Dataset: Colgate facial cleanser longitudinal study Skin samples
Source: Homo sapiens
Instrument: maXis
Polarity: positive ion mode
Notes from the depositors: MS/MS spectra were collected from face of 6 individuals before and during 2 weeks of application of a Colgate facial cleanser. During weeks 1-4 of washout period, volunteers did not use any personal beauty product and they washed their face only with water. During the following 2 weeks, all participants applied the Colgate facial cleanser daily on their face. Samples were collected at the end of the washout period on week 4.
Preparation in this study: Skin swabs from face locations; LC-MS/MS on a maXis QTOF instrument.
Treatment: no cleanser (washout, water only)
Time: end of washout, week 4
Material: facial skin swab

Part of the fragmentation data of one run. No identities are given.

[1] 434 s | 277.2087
138.045,100  241.146,54  163.100,54  122.091,50  199.133,47  91.049,44
167.100,44  218.116,44  181.147,42  93.072,37  261.216,37  191.163,34
138.026,32  149.028,32  205.099,30  237.058,30  149.128,29  233.117,27
237.229,9

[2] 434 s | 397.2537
107.072,100  187.033,16  317.295,10  89.057,8  108.069,8  317.250,7
311.300,6  135.082,5  354.252,5  395.309,5  221.159,4  131.081,4
171.125,4  333.209,4  99.115,4  199.160,4  395.272,4  395.153,4
94.068,4  101.056,4  285.196,4  144.990,4

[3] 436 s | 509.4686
255.224,100  237.211,61  219.203,34  256.234,14  238.215,12  507.300,7
167.138,7  199.159,7  163.142,4  507.344,4  195.167,4  123.113,4
171.162,4  97.098,3  185.151,3  181.149,3  186.149,3  143.101,3
427.335,3  149.127,3  220.203,3  153.115,3

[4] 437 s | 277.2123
277.210,100  243.208,84  167.099,53  261.220,43  153.097,34  167.123,34
181.127,29  121.065,27  107.075,25  93.065,24  219.188,22  233.136,22
117.059,22  121.105,21  109.093,20  179.149,20  93.080,19  209.143,19
203.132,18  163.153,17  199.123,17  178.068,16

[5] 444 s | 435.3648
435.361,100  239.146,87  133.083,43  177.108,28  89.058,27  151.092,8
195.114,7  241.243,7  285.267,7  240.150,6  329.296,6  177.083,6
197.217,6  286.270,5  134.088,4  113.129,3  329.263,3  91.075,3
99.117,2  347.318,2  85.099,2  270.248,2

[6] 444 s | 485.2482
485.248,100  195.118,15  405.353,13  482.374,11  483.344,10  364.216,9
299.229,8  458.341,8  273.245,8  190.165,8  380.271,7  201.144,7
250.258,7  289.206,7  181.080,6  112.123,6  427.314,6  146.955,6
229.118,6  232.211,6  123.111,6  111.117,6

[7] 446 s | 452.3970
435.369,100  435.320,26  436.372,22  452.391,20  239.147,18  133.087,12
436.318,9  177.113,8  437.365,7  391.345,6  89.062,4  285.289,4
197.223,3  134.095,3  214.186,2

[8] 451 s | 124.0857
124.089,100  124.040,12  123.105,12  123.069,5

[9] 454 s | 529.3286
449.385,100  450.386,29  239.147,14  133.089,11  451.393,6  195.124,4
233.110,4  177.114,4  85.106,4  205.124,3  221.150,3  218.100,3
284.264,3  89.068,3  197.119,3  526.264,3  109.069,3  219.140,3
239.083,2  299.297,2  240.148,2  343.328,2

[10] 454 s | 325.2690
279.231,100  325.269,24  263.235,18  261.216,14  169.120,14  323.146,13
95.084,12  135.116,10  183.097,10  280.235,8  209.194,8  149.131,7
179.150,7  123.116,7  113.060,7  314.207,7  307.189,6  147.106,6
243.210,6  177.160,5  193.002,5  219.189,5

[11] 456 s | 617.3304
497.394,100  615.442,36  537.403,33  537.453,31  239.090,30  317.182,28
498.388,26  538.393,21  514.384,19  615.373,17  615.339,16  369.231,14
498.429,13  335.212,12  221.090,12  538.445,11  471.384,11  161.127,10
287.154,10  159.118,9  407.268,9  449.326,9

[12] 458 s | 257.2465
257.250,100  89.063,18  95.090,14  215.190,9  109.096,9  101.058,7
237.220,6  129.100,6  173.166,5  97.104,5  241.207,5

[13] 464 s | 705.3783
705.385,100  585.431,8  702.482,6  625.492,5  703.481,5  701.481,4
586.432,2  626.504,1  283.114,1  365.269,1  387.247,1  627.505,1
587.435,1  283.202,1  97.101,1  239.086,1  325.206,1  366.145,1
274.187,1  191.180,1  265.095,1  249.173,1

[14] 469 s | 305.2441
305.243,100  125.129,5  244.117,5  95.086,5  243.089,4  287.162,4
212.235,3  107.073,3  113.055,3  265.143,3  109.098,2  263.143,2
218.154,2

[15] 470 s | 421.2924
421.296,100  179.067,66  419.272,52  97.063,39  419.306,34  127.142,31
149.130,26  161.130,26  176.136,26  257.188,25  276.191,24  383.361,24
419.210,24  333.155,22  379.282,22  306.222,22  363.036,20  159.113,19
171.108,19  406.272,19  165.124,18  169.099,18

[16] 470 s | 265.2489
265.250,100  247.234,43  248.235,28  95.085,19  97.075,18  109.096,15
181.198,15  87.088,14  125.139,14  127.058,13  149.111,11  191.181,11
205.190,11  231.147,11  151.122,10  181.163,10  107.078,9  165.122,5
126.093,4  136.111,3

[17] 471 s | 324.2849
265.254,100  283.268,84  247.245,56  265.217,44  163.152,31  266.254,29
177.168,28  171.136,25  185.157,22  111.108,21  251.151,21  261.216,20
110.108,18  125.133,18  199.176,18  167.148,18  285.287,17  288.276,17
307.307,17  213.175,17  279.162,16  130.094,15

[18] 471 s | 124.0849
124.087,100  107.069,4

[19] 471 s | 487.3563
255.227,100  485.333,51  485.372,45  484.369,41  111.049,19  287.267,16
287.191,14  487.359,14  256.240,13  483.223,10  281.187,10  297.253,10
469.364,10  315.220,9  277.066,9  411.323,9  467.392,9  178.133,9
309.115,9  297.163,8  379.185,8  467.224,8

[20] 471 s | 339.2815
339.285,100  337.092,66  109.103,37  163.136,21  307.273,21  101.104,19
153.130,19  293.243,19  307.252,19  153.109,18  321.293,17  164.076,15
213.189,15  161.124,15  291.253,14  189.155,14  110.101,14  119.092,13
135.112,13  175.156,13  235.073,13  337.157,13

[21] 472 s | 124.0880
124.085,100  123.963,19  123.081,6

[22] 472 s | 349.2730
347.246,100  121.094,51  310.302,37  161.132,37  261.099,35  122.093,33
223.160,32  347.109,31  279.267,30  249.140,28  263.195,28  153.047,28
291.293,21  311.174,21  163.103,20  313.150,10  305.280,9

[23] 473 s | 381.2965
381.301,100  365.303,14  115.057,5  379.132,5  137.058,5  125.097,5
163.069,5  379.332,4  327.272,4  231.177,4  199.119,4  217.165,4
291.164,4  127.072,4  195.085,4  127.090,3  260.167,3  237.107,3
237.221,3  356.242,3  195.171,3  205.199,3

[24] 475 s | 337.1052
335.142,100  287.282,74  335.232,66  291.221,63  335.251,62  277.204,58
135.116,55  203.096,49  325.297,49  152.102,46  167.148,44  209.157,44
277.147,40  130.063,39  273.141,39  335.198,35  196.042,31  291.270,31
137.042,30  260.170,25  195.987,21  273.339,16

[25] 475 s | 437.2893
437.294,100  435.313,8  255.251,6  183.064,5  376.207,5  359.293,5
419.249,4  85.107,4  339.250,4  435.189,4  309.072,4  389.204,4
255.206,4  130.979,3  151.153,3  219.167,3  435.255,3  265.221,3
315.216,3  335.268,3  420.376,3  149.104,3

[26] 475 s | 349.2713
347.261,100  257.123,43  115.074,40  167.148,39  273.135,38  333.243,32
95.073,31  224.152,31  177.008,30  189.174,30  218.104,30  328.244,30
209.149,29  309.004,27  309.276,27  138.979,22  331.122,20  274.695,10

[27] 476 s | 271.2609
185.155,100  89.055,96  253.115,83  183.144,81  267.994,74  173.147,72
229.220,71  95.087,63  158.110,60  174.136,60  253.257,58  109.097,56
121.107,50

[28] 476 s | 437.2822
437.281,100  435.347,18  419.376,12  435.284,11  312.325,9  177.163,8
201.163,8  189.096,8  197.076,7  243.211,7  434.362,7  245.219,7
289.181,6  165.096,6  391.204,6  95.090,5  269.269,5  391.342,5
97.076,5  435.239,5  157.123,4  345.229,4

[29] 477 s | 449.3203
449.321,100  447.305,27  447.336,22  297.275,12  187.031,12  331.221,11
249.175,10  267.199,10  328.198,10  201.172,10  431.350,9  349.204,9
205.186,8  331.271,8  209.111,8  447.243,8  163.074,8  98.989,7
350.270,7  409.278,7  429.089,7  94.072,7

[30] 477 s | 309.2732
291.254,100  97.095,54  111.111,37  273.241,35  125.126,23  147.106,23
175.140,23  227.179,21  292.257,20  123.111,17  307.100,16  135.106,15
167.166,14  149.123,14  123.075,13  83.083,12  121.047,12  193.187,12
239.182,12  121.100,12  125.081,12  163.128,12

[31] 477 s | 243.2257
243.226,100  215.182,27  233.228,20  207.152,15  200.197,11  116.080,9
216.205,9  233.199,7  123.115,4

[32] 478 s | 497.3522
381.263,100  439.324,59  382.274,21  188.065,17  195.101,17  495.354,17
240.178,17  399.307,16  257.079,12  252.248,11  219.130,11  232.159,10
386.652,10  495.240,10  217.135,10  96.083,9  175.110,9  481.373,8
221.148,8  265.123,8  153.041,8  217.195,8

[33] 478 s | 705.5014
703.430,100  339.102,40  145.094,36  399.305,34  208.113,33  453.338,33
166.111,33  321.110,32  118.079,31  231.086,31  703.508,30  139.059,30
183.109,30  174.076,28  223.174,28  341.167,27  191.095,26  268.904,26
437.333,25  247.088,25  383.255,25  217.100,24

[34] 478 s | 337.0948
107.065,100  335.234,93  291.258,84  335.182,76  222.091,75  231.221,73
307.227,71  208.132,65  111.112,64  185.155,62  150.058,59  217.122,58
298.324,58  249.245,57  189.170,53  291.287,53  281.184,48  303.281,48
296.341,47  247.243,45  157.123,43  181.191,42

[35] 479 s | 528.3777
467.316,100  175.133,78  187.130,62  269.205,58  449.310,56  407.301,53
525.320,47  468.314,41  151.110,39  357.218,35  247.152,33  526.318,29
249.165,28  221.166,27  242.181,25  330.221,23  203.167,23  408.308,23
121.069,20  201.145,19  188.130,17  98.063,17

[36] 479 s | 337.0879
337.086,100  335.211,11  298.292,11  279.254,10  161.096,8  171.138,7
335.130,7  267.062,7  277.235,7  111.113,6  241.194,6  99.038,6
273.250,6  207.199,6  278.155,6  209.046,5  161.116,5  297.273,4
193.066,4  335.170,3  239.205,2  277.155,1

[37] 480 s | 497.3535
381.251,100  381.210,75  269.244,72  480.423,53  395.254,53  111.037,52
495.413,47  495.313,47  240.117,46  181.075,44  183.147,44  328.181,44
250.099,42  197.109,42  261.165,42  282.128,37  494.227,36  245.112,35
183.100,35  283.237,34  379.182,34  410.289,34

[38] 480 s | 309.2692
309.267,100  97.094,76  263.224,66  291.254,42  273.239,41  111.113,30
91.050,25  211.154,24  213.173,23  169.110,22  270.272,21  180.138,20
119.078,20  183.123,20  83.083,19  147.105,19  109.091,17  251.149,17
165.167,16  249.238,15  206.800,14  217.195,14

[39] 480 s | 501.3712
269.256,100  215.131,21  483.390,16  301.212,15  270.253,12  483.341,12
215.091,8  147.068,8  484.393,8  499.401,8  197.123,7  287.266,7
287.240,6  129.037,6  484.343,6  111.038,5  483.281,5  129.055,5
201.187,5  499.273,5  101.057,4  499.323,4

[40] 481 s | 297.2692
256.251,100  257.249,31  139.109,13  111.076,12  109.098,11  140.117,10
83.088,10  255.196,9  213.143,9  279.258,9  295.249,9  157.117,9
251.111,8  155.186,8  288.052,8  186.131,8  85.095,7  265.217,7
191.162,7  139.143,7  97.099,7  163.138,5

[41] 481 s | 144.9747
144.975,100  121.958,63  127.069,13  131.948,13  122.964,10  122.106,6
125.027,2

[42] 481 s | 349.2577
91.055,100  177.163,65  199.090,58  303.142,58  263.123,50  197.167,48
193.199,45  305.273,44  191.157,39  300.280,38  259.266,26  163.100,14

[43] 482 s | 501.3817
269.242,100  270.247,33  499.371,31  215.123,24  301.193,17  484.363,10
129.053,8  483.365,7  302.207,7  111.041,6  498.367,6  183.166,5
112.049,5  319.211,4  307.294,4  117.087,4  499.270,4  165.163,3
201.180,3  244.117,3  465.389,3  271.247,3

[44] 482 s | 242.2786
242.282,100  215.197,26  101.062,12  111.117,10  89.058,10  207.102,9
158.965,8  83.049,8  121.097,8  234.210,8  207.219,7  168.092,7

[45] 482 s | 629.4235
269.245,100  215.123,51  483.384,24  629.423,17  427.354,13  429.236,13
429.267,10  627.447,10  216.132,9  612.427,9  626.453,9  270.243,9
484.373,9  501.373,9  627.421,8  129.052,8  197.109,7  215.183,7
203.136,6  609.462,6  271.260,6  485.370,6

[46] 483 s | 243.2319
243.228,100  215.200,6  117.091,4  85.101,4  98.102,3  163.148,3
89.070,3  103.085,2  131.097,2  97.104,2  217.098,2  121.109,2

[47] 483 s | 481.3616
481.364,100  463.401,45  479.353,23  479.278,18  89.063,12  107.075,9
201.111,9  464.406,7  239.150,6  479.227,5  269.286,5  285.188,5
127.040,5  357.330,5  408.292,5  239.171,5  117.092,5  251.127,4
383.318,4  397.334,4  411.294,4  175.133,4

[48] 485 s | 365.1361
149.024,100  363.211,83  363.333,70  363.277,64  194.126,49  347.250,47
161.063,46  347.185,44  80.943,43  243.067,39  183.105,34  150.022,33
363.244,32  349.240,32  211.145,31  249.158,27  347.336,27  363.180,26
363.398,26  243.090,25  161.085,23  260.283,23

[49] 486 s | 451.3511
201.162,100  203.177,84  189.161,64  391.352,61  217.196,55  159.114,46
247.175,44  187.143,44  188.152,43  137.129,38  190.166,36  449.310,33
235.166,33  241.195,31  123.116,30  202.164,30  269.251,25  299.164,25
109.107,24  175.150,24  239.180,23  321.256,23

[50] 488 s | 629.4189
629.425,100  627.453,6  101.054,5  627.334,5  357.248,4  97.032,4
359.046,4  396.392,4  309.272,4  626.457,4  261.193,4  183.107,4
585.403,4  87.041,4  307.179,4  419.327,4  252.130,3  229.194,3
115.072,3  299.179,3  571.410,3  181.076,3

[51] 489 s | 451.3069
451.310,100  449.335,21  149.061,11  93.034,11  167.173,11  279.234,10
235.196,10  237.151,10  433.344,8  364.244,8  261.224,8  253.197,7
449.210,7  375.211,7  361.190,6  255.201,6  371.114,6  449.245,5
255.235,5  177.130,4  195.128,4  415.221,4

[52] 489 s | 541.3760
541.375,100  275.104,11  276.113,6  233.157,5  122.074,5  408.213,5
539.412,4  257.128,4  267.127,4  123.050,4  153.093,4  177.179,4
539.352,4  227.201,4  243.145,4  248.201,3  539.300,3  461.400,3
178.081,3  81.031,3  214.168,3  411.280,3

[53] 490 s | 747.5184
747.513,100  745.575,11  127.144,9  87.049,9  291.194,9  745.472,9
234.159,8  239.149,8  334.185,8  343.211,8  220.203,7  744.542,7
165.084,7  113.059,7  417.226,7  437.352,7  269.187,7  718.429,7
322.205,7  745.540,7  185.130,6  499.380,6

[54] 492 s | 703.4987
703.504,100  701.478,9  133.084,8  289.160,7  419.233,6  700.047,5
277.216,5  385.377,5  135.103,4  306.185,4  193.120,4  421.237,4
479.342,4  166.092,4  185.130,4  178.093,4  665.501,4  177.100,4
335.190,4  375.213,4  507.275,4  99.117,4

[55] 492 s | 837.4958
837.495,100  835.571,5  236.232,3  835.635,3  584.287,3  103.072,3
455.280,3  265.268,3  569.247,2  512.497,2  269.168,2  333.185,2
256.123,2  834.541,2  587.271,2  441.373,2  253.935,2  269.248,2
464.393,2  223.104,2  818.609,2  494.468,2

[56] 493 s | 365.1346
365.132,100  363.165,16  363.295,15  363.204,12  167.137,8  269.248,6
338.346,6  267.264,6  268.067,6  287.110,6  349.303,6  291.112,5
333.284,5  363.245,5  243.091,5  249.101,4  307.272,3  331.282,3
349.168,2  316.380,2

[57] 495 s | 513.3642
513.367,100  257.244,10  511.242,10  123.038,10  511.397,9  494.458,9
297.222,9  298.225,8  313.168,7  510.362,7  228.237,6  233.182,6
458.447,6  129.093,5  267.114,5  303.193,5  494.423,5  283.255,5
270.237,4  87.045,4  248.880,4  339.227,4

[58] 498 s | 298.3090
257.239,100  229.210,34  258.239,22  165.089,17  257.199,17  247.227,15
200.160,12  209.108,12  251.180,11  256.901,11  181.072,10  282.165,10
229.184,9  168.139,8  239.258,8  296.179,8

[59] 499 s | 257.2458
229.208,100  230.212,27  247.215,26  171.132,14  238.107,13  255.219,12
191.164,11  181.192,11  211.092,10  117.087,10  153.122,8  192.173,8
123.110,8  173.149,7  137.084,7  231.214,7  193.190,6

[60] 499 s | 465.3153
463.320,100  183.056,69  463.210,53  463.268,48  421.345,39  212.096,34
231.203,34  295.119,34  194.122,33  151.107,31  167.106,30  285.007,29
429.291,26  327.159,26  225.044,25  433.320,19  463.134,17  319.911,17
342.178,16  430.052,15  98.894,10  449.184,10

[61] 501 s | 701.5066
255.229,100  415.226,52  469.348,40  287.182,31  269.245,23  501.305,20
470.341,19  429.253,19  416.229,18  683.465,18  430.241,17  256.233,16
301.199,13  197.122,11  699.468,11  684.452,10  270.245,10  471.339,10
233.111,9  309.164,9  403.243,9  201.082,9

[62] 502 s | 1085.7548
1085.754,100  1083.698,7  1081.781,3  631.351,2  311.189,2  505.282,2
519.316,2  263.177,2  661.476,2  356.056,2  788.398,2  609.433,2
497.355,2  279.226,2  341.222,2  945.626,1  293.163,1  519.258,1
541.374,1  245.137,1  435.247,1  549.363,1

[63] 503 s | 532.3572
532.358,100  133.084,17  91.053,14  341.159,13  283.173,13  298.313,11
377.219,11  317.180,10  530.374,10  499.858,10  195.097,10  521.374,10
117.075,10  468.393,10  529.357,9  529.432,9  297.143,9  125.119,9
170.201,8  243.212,8  513.393,8  522.871,8
